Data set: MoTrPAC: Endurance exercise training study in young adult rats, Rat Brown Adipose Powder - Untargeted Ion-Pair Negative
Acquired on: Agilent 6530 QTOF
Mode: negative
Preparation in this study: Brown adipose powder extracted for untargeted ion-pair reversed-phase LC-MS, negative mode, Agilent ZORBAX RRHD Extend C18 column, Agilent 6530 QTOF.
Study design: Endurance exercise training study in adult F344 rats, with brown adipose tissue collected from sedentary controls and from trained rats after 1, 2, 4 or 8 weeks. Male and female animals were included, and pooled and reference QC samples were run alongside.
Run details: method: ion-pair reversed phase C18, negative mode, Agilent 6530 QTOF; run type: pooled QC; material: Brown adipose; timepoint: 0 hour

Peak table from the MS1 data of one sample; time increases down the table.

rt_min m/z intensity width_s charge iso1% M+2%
3.73 425.993 1.9e3 5 - - -
3.74 168.028 3.1e3 10 - - -
3.74 540.035 2.6e3 9 1 29 -
3.74 359.045 2.1e3 9 - - -
3.74 725.034 2.1e3 9 - - -
3.74 128.035 2.0e3 9 - - -
3.74 707.064 1.9e3 7 - - -
3.76 349.019 7.5e3 9 - - -
3.76 366.998 3.5e3 18 - - -
3.76 351.017 3.0e3 9 - - -
3.76 320.098 3.0e3 7 - - -
3.76 516.049 2.9e3 7 - - -
3.76 722.027 2.1e3 9 - - -
3.76 470.926 1.8e3 9 - - -
3.76 723.030 1.8e3 8 1 33 -
3.78 414.127 6.3e3 9 - - -
3.78 515.045 4.9e3 8 - - -
3.78 215.960 4.1e3 6 - - -
3.78 347.017 3.4e3 8 1 19 -
3.78 115.920 2.6e3 7 - - -
3.78 678.063 2.5e3 7 - - -
3.78 700.045 2.5e3 8 1 66 -
3.78 537.028 2.4e3 8 - - -
3.78 478.100 2.0e3 7 - - -
3.78 227.960 1.9e3 5 - - -
3.79 353.028 6.2e3 9 1 21 -
3.79 102.056 2.8e3 8 - - -
3.79 201.981 2.5e3 5 - - -
3.79 718.019 2.5e3 7 1 49 -
3.79 372.996 1.8e3 7 - - -
3.81 337.063 5.7e3 9 1 10 -
3.81 371.000 4.5e3 10 - - -
3.81 522.063 3.3e3 9 - - -
3.81 500.080 3.0e3 8 1 23 -
3.81 706.063 1.9e3 8 - - -
3.83 538.031 2.2e3 8 - - -
3.83 285.963 2.1e3 9 - - -
3.83 258.980 1.8e3 10 - - -
3.86 425.992 2.4e3 6 - - -
3.86 326.017 2.4e3 7 - - -
3.86 435.034 2.0e3 4 - - -
3.88 134.895 2.9e3 15 - - -
3.88 59.014 2.6e3 30 - - -
3.88 408.019 2.0e3 6 - - -
3.91 465.016 2.3e3 11 - - -
3.93 349.076 3.9e3 9 - - -
3.93 443.035 3.2e3 10 - - -
3.94 117.929 4.5e3 8 - - -
3.94 535.155 2.9e3 7 - - -
3.94 440.027 2.6e3 10 - - -
3.94 383.014 2.2e3 10 - - -
3.94 507.066 1.8e3 7 - - -
3.94 605.914 1.8e3 5 - - -
3.96 425.063 3.4e3 8 - - -
3.96 406.990 1.9e3 9 - - -
3.98 381.009 6.1e3 27 1 25 -
3.98 347.946 4.0e3 29 - - -
3.98 482.982 2.8e3 25 - - -
3.99 130.944 4.5e3 29 - - -
3.99 518.953 2.4e3 22 - - -
3.99 616.930 2.3e3 25 - - -
3.99 623.880 1.9e3 25 1 47 -
4.01 580.985 2.6e3 25 - - -
4.03 422.997 4.2e3 23 - - -
4.03 368.924 2.9e3 16 - - -
4.03 504.999 2.6e3 24 - - -
4.03 656.948 2.6e3 16 - - -
4.03 370.921 1.9e3 26 - - -
4.03 525.899 1.9e3 17 - - -
4.04 394.960 2.6e3 29 - - -
4.04 390.859 2.6e3 25 - - -
4.04 592.941 2.1e3 8 - - -
4.04 665.860 1.9e3 17 - - -
4.04 612.913 1.8e3 12 - - -
4.06 398.982 6.0e3 27 - - -
4.06 529.923 4.7e3 24 - - -
4.06 434.951 3.8e3 26 - - -
4.06 400.979 3.4e3 26 - - -
4.06 476.965 2.5e3 24 - - -
4.06 491.964 2.3e3 27 - - -
4.06 494.938 2.1e3 28 - - -
4.06 552.885 2.1e3 25 - - -
4.06 531.979 1.9e3 29 - - -
4.06 528.908 1.9e3 24 - - -
4.08 556.970 4.7e3 24 - - -
4.08 598.958 3.3e3 24 - - -
4.08 638.972 2.6e3 25 - - -
4.08 410.938 2.6e3 29 - - -
4.08 314.872 2.2e3 28 - - -
4.08 522.970 2.0e3 24 - - -
4.08 628.874 1.9e3 15 - - -
4.08 562.988 1.8e3 27 - - -
4.08 358.966 1.8e3 18 - - -
4.09 516.955 4.8e3 24 - - -
4.09 498.983 4.3e3 23 - - -
4.09 456.995 3.9e3 25 - - -
4.09 318.975 2.7e3 28 - - -
4.09 538.998 2.6e3 24 - - -
4.09 532.921 2.2e3 20 - - -
4.09 687.911 2.0e3 20 - - -
4.09 674.943 1.9e3 24 - - -
4.09 352.948 1.9e3 26 - - -
4.09 305.024 1.9e3 23 - - -
4.09 680.960 1.8e3 24 - - -
4.11 392.965 5.6e3 28 - - -
4.11 480.985 5.3e3 24 - - -
4.11 510.935 2.7e3 24 - - -
4.11 593.952 2.6e3 21 - - -
4.11 611.924 2.3e3 26 - - -
4.11 554.872 2.1e3 20 - - -
4.11 592.938 2.1e3 25 - - -
4.11 390.964 2.0e3 26 - - -
4.11 217.854 1.9e3 34 - - -
4.13 316.979 5.6e3 29 - - -
4.13 267.935 5.1e3 29 1 19 -
4.13 463.012 4.2e3 24 - - -
4.13 492.944 2.8e3 28 - - -
4.13 534.924 2.8e3 21 - - -
4.13 296.900 2.1e3 24 - - -
4.13 607.907 1.9e3 12 - - -
4.13 530.913 1.8e3 21 - - -
4.14 474.967 5.6e3 26 - - -
4.14 416.979 3.6e3 25 - - -
4.14 440.968 2.3e3 25 - - -
4.14 349.938 1.8e3 28 - - -
4.16 374.992 6.3e3 27 - - -
4.16 435.965 4.1e3 24 - - -
4.16 455.994 3.0e3 27 - - -
4.16 558.964 2.9e3 23 - - -
4.16 368.922 2.5e3 20 - - -
4.16 436.952 1.9e3 13 - - -
4.16 452.923 1.8e3 20 - - -
4.16 714.959 1.8e3 19 - - -
4.18 232.869 4.3e3 22 - - -
4.18 159.940 4.0e3 20 - - -
4.18 118.926 3.4e3 23 - - -
4.18 613.918 1.9e3 24 - - -
4.18 353.962 1.9e3 28 - - -
4.19 431.942 2.5e3 21 1 42 -
4.19 396.875 1.8e3 23 - - -
4.21 629.925 1.9e3 9 - - -
4.21 532.917 1.9e3 9 - - -
4.21 640.957 1.8e3 17 - - -
4.21 632.885 1.7e3 7 - - -
4.23 429.949 4.9e3 24 - - -
4.23 511.952 4.0e3 25 - - -
4.23 574.949 3.1e3 28 - - -
4.23 576.938 2.7e3 25 - - -
4.23 605.910 2.4e3 20 1 47 82
4.23 550.889 2.4e3 22 - - -
4.23 334.977 2.2e3 23 - - -
4.23 656.954 1.9e3 20 - - -
4.23 445.814 1.9e3 18 - - -
4.23 490.832 1.8e3 20 - - -
4.24 236.972 5.6e3 29 - - -
4.24 531.920 2.7e3 24 - - -
4.24 365.067 2.7e3 5 - - -
4.24 450.923 2.0e3 7 - - -
4.24 472.967 1.8e3 26 - - -
4.26 447.920 4.9e3 24 - - -
4.26 340.994 4.4e3 25 - - -
4.26 647.894 2.0e3 18 - - -
4.26 517.962 1.9e3 25 - - -
4.28 412.934 2.6e3 30 - - -
4.28 251.974 2.5e3 18 - - -
4.28 650.928 1.8e3 13 - - -
4.29 124.008 1.7e3 10 - - -
4.31 199.851 3.8e3 5 - - -
4.34 472.999 3.0e3 5 1 37 -
4.34 324.997 2.3e3 6 - - -
4.34 103.920 1.9e3 7 - - -
4.36 231.956 6.1e3 6 - - -
4.36 317.980 5.6e3 7 1 34 -
4.36 386.987 3.1e3 10 - - -
4.36 309.032 2.0e3 6 - - -
4.36 115.921 1.9e3 9 - - -
4.37 303.015 5.9e3 7 1 11 -
4.37 436.052 5.0e3 5 - - -
4.37 320.988 3.6e3 5 - - -
4.37 442.069 3.3e3 6 - - -
4.37 458.033 2.4e3 7 - - -
4.37 480.946 2.4e3 9 - - -
4.39 200.973 2.3e3 9 - - -
4.39 244.963 2.0e3 9 - - -
4.41 229.998 4.2e3 11 - - -
4.44 266.946 5.7e3 8 - - -
4.46 342.983 2.3e3 10 - - -
4.46 335.049 2.3e3 6 - - -
4.47 197.032 6.2e3 9 - - -
4.49 364.965 2.3e3 7 - - -
4.52 510.936 1.9e3 66 - - -
4.52 522.964 1.8e3 4 - - -
4.54 429.950 5.1e3 17 - - -
4.54 498.983 3.3e3 16 - - -
4.54 593.953 1.9e3 12 - - -
4.54 373.991 1.8e3 14 - - -
4.56 423.000 3.1e3 17 - - -
4.56 492.944 2.8e3 18 - - -
4.56 334.977 1.9e3 13 - - -
4.57 556.970 3.4e3 27 - - -
4.57 463.012 3.1e3 45 - - -
4.57 232.869 3.0e3 18 - - -
4.57 494.937 2.7e3 64 - - -
4.57 368.923 2.5e3 18 - - -
4.57 598.956 2.3e3 16 - - -
4.59 381.009 5.9e3 17 - - -
4.59 392.965 4.9e3 65 - - -
4.59 365.136 4.3e3 9 - - -
4.59 394.962 2.7e3 17 - - -
4.59 476.964 2.3e3 17 - - -
4.59 558.965 2.2e3 32 - - -
4.59 534.925 2.0e3 37 - - -
4.59 705.882 1.8e3 19 - - -
4.59 450.921 1.8e3 12 - - -
4.61 511.954 3.9e3 17 - - -
4.61 480.985 3.8e3 45 - - -
4.61 574.948 2.7e3 40 - - -
4.61 530.923 2.2e3 12 - - -
4.61 687.910 2.1e3 65 - - -
4.61 552.883 1.9e3 31 - - -
4.61 592.938 1.8e3 18 - - -
4.61 538.998 1.8e3 59 - - -
4.64 398.982 5.3e3 75 1 19 -
4.64 516.955 3.4e3 14 - - -
4.64 576.939 2.3e3 18 - - -
4.64 573.967 2.2e3 17 - - -
4.66 484.904 1.8e3 23 - - -
4.69 124.008 2.0e3 13 - - -
4.71 404.064 5.6e3 10 - - -
4.71 340.034 4.4e3 8 - - -
4.71 419.030 2.9e3 8 1 43 -
4.71 486.067 2.8e3 10 - - -
4.71 394.953 2.8e3 9 - - -
4.71 591.125 1.8e3 5 - - -
4.71 537.001 1.8e3 12 - - -
4.72 246.074 6.5e3 7 - - -
4.72 337.026 6.2e3 8 1 32 -
4.72 504.039 3.5e3 9 - - -
4.72 442.083 3.3e3 6 - - -
4.72 173.102 3.1e3 7 - - -
4.72 337.927 2.7e3 9 - - -
4.72 331.091 2.7e3 8 - - -
4.72 413.095 2.4e3 10 - - -
4.72 451.114 2.0e3 5 - - -
4.72 470.976 2.0e3 9 - - -
4.72 255.105 2.0e3 7 - - -
4.72 527.094 2.0e3 5 - - -
4.74 351.132 3.9e3 6 - - -
4.74 427.119 3.8e3 6 - - -
4.74 509.120 3.3e3 6 - - -
4.74 500.003 2.7e3 7 - - -
4.74 501.029 2.4e3 7 - - -
4.74 360.164 2.4e3 5 - - -
4.74 372.993 2.3e3 12 - - -
4.74 280.013 2.2e3 6 - - -
4.74 303.989 2.1e3 8 - - -
4.74 342.029 2.1e3 7 - - -
4.74 328.078 2.0e3 8 - - -
4.74 634.974 1.9e3 7 - - -
4.76 422.036 4.6e3 8 1 21 42
4.76 498.020 3.6e3 8 - - -
4.76 456.996 3.0e3 63 - - -
4.76 552.973 2.6e3 8 - - -
4.76 346.056 2.3e3 10 - - -
4.76 173.962 2.2e3 10 - - -
4.76 445.091 2.2e3 8 - - -
4.76 103.921 2.0e3 9 - - -
4.76 454.997 1.9e3 10 - - -
4.76 377.937 1.8e3 7 - - -
4.77 580.024 2.7e3 10 - - -
4.77 480.049 2.0e3 8 - - -
4.79 631.958 2.1e3 20 - - -
4.82 474.968 4.8e3 63 - - -
4.82 576.940 2.1e3 40 - - -
4.84 370.922 2.2e3 43 - - -
4.84 207.967 2.0e3 71 - - -
4.86 476.967 2.3e3 16 - - -
4.91 704.910 1.8e3 17 - - -
4.96 623.878 2.0e3 17 - - -
4.99 482.983 1.8e3 14 - - -
5.01 531.920 2.5e3 45 - - -
5.01 476.961 2.3e3 33 - - -
5.01 517.965 1.8e3 31 - - -
5.01 625.888 1.8e3 8 - - -
5.04 605.036 4.9e3 10 1 30 -
5.04 529.925 4.5e3 82 - - -
5.04 318.975 2.2e3 70 - - -
5.04 431.942 2.2e3 68 - - -
5.04 658.945 2.0e3 41 - - -
5.04 518.954 1.9e3 43 - - -
5.04 383.114 1.8e3 9 - - -
5.04 296.900 1.7e3 28 - - -
5.06 347.946 5.4e3 81 - - -
5.06 428.026 3.9e3 9 - - -
5.06 569.103 3.4e3 10 - - -
5.06 598.959 2.3e3 29 - - -
5.06 531.979 2.3e3 79 - - -
5.06 592.941 2.1e3 42 - - -
5.07 299.006 6.8e3 86 1 13 -
5.07 422.997 4.0e3 32 - - -
5.07 159.940 3.2e3 59 - - -
5.07 605.910 2.7e3 63 - - -
5.07 400.979 2.7e3 37 - - -
5.07 586.937 1.8e3 16 - - -
5.07 489.907 1.8e3 13 - - -
5.09 390.859 2.1e3 36 - - -
5.11 367.915 3.5e3 78 - - -
5.11 534.926 1.9e3 9 - - -
5.11 352.948 1.8e3 30 - - -
5.11 286.060 1.8e3 7 - - -
5.11 470.881 1.7e3 19 - - -
5.12 267.935 6.4e3 88 - - -
5.12 394.960 2.5e3 55 - - -
5.12 623.887 1.9e3 26 - - -
5.16 587.937 2.1e3 55 - - -
5.16 440.970 1.9e3 71 - - -
5.17 374.993 4.7e3 85 - - -
5.17 558.962 1.8e3 31 - - -
5.17 586.933 1.8e3 7 - - -
5.19 435.965 3.4e3 88 - - -
5.21 249.978 7.3e3 91 - - -
5.21 251.974 3.6e3 32 - - -
5.21 497.982 2.5e3 59 - - -
5.21 478.995 1.9e3 7 - - -
5.21 436.952 1.9e3 36 - - -
5.22 525.005 3.8e3 8 - - -
5.22 526.009 3.1e3 7 - - -
5.22 545.028 2.7e3 10 1 57 -
5.22 546.987 1.8e3 12 1 46 -
5.24 447.062 6.1e3 8 1 47 -
5.24 463.022 4.2e3 11 1 35 -
5.24 449.917 2.8e3 66 - - -
5.24 469.042 2.0e3 7 - - -
5.26 413.984 2.7e3 74 - - -
5.26 274.104 1.9e3 7 - - -
5.26 305.023 1.8e3 67 - - -
5.27 416.979 3.2e3 58 - - -
5.27 573.964 2.9e3 22 - - -
5.29 316.979 5.6e3 71 - - -
5.29 211.959 2.6e3 23 - - -
5.32 447.922 5.2e3 63 - - -
5.32 434.951 3.9e3 57 - - -
5.32 480.988 3.5e3 18 - - -
5.32 340.994 3.4e3 38 - - -
5.32 492.945 2.5e3 47 - - -
5.32 574.949 2.3e3 29 - - -
5.32 532.923 2.1e3 82 - - -
5.32 443.896 2.0e3 31 - - -
5.32 489.905 2.0e3 8 - - -
5.34 498.984 4.4e3 46 - - -
5.34 334.976 3.7e3 10 - - -
5.34 363.921 2.3e3 40 - - -
5.34 331.981 2.3e3 87 - - -
5.34 525.898 2.2e3 13 - - -
5.34 504.999 2.0e3 76 - - -
5.34 482.981 1.9e3 19 - - -
5.34 225.925 1.8e3 14 - - -
5.36 480.882 2.2e3 62 - - -
5.36 289.883 2.1e3 79 - - -
5.36 484.905 1.9e3 57 - - -
5.36 562.986 1.8e3 26 - - -
5.37 471.938 2.2e3 46 - - -
5.39 189.957 4.4e3 48 - - -
5.39 467.034 3.0e3 10 - - -
5.39 531.917 2.9e3 19 - - -
5.39 598.956 2.7e3 19 - - -
5.39 373.991 2.2e3 37 - - -
5.39 580.984 2.2e3 39 - - -
5.39 611.926 2.2e3 45 - - -
5.39 523.907 2.0e3 62 - - -
5.39 593.951 2.0e3 46 - - -
5.39 623.883 1.9e3 8 - - -
5.41 544.976 2.3e3 8 - - -
5.41 415.062 2.0e3 4 - - -
5.41 432.983 1.8e3 4 - - -
5.42 365.919 7.0e3 95 1 29 -
5.42 455.994 3.2e3 60 - - -
5.42 235.978 1.9e3 37 - - -
5.44 349.939 2.2e3 74 - - -
5.44 530.922 1.8e3 14 - - -
5.46 409.961 2.3e3 55 - - -
5.47 353.963 2.9e3 40 - - -
5.47 332.976 2.4e3 7 - - -
5.49 293.018 4.0e3 8 - - -
5.49 250.973 3.2e3 7 - - -
5.49 293.047 2.9e3 5 - - -
5.49 247.965 2.3e3 10 - - -
5.49 283.929 2.1e3 5 - - -
5.49 531.925 1.9e3 6 - - -
5.51 135.030 5.6e3 8 - - -
5.51 375.020 4.8e3 8 - - -
5.51 457.023 2.1e3 7 - - -
5.51 622.900 1.8e3 11 - - -
5.52 432.949 2.1e3 4 - - -
5.52 329.967 1.9e3 7 - - -
5.52 648.199 1.8e3 4 - - -
5.54 216.854 4.4e3 62 - - -
5.54 462.925 2.4e3 34 - - -
5.56 492.957 2.2e3 5 1 45 -
5.56 605.905 1.8e3 22 - - -
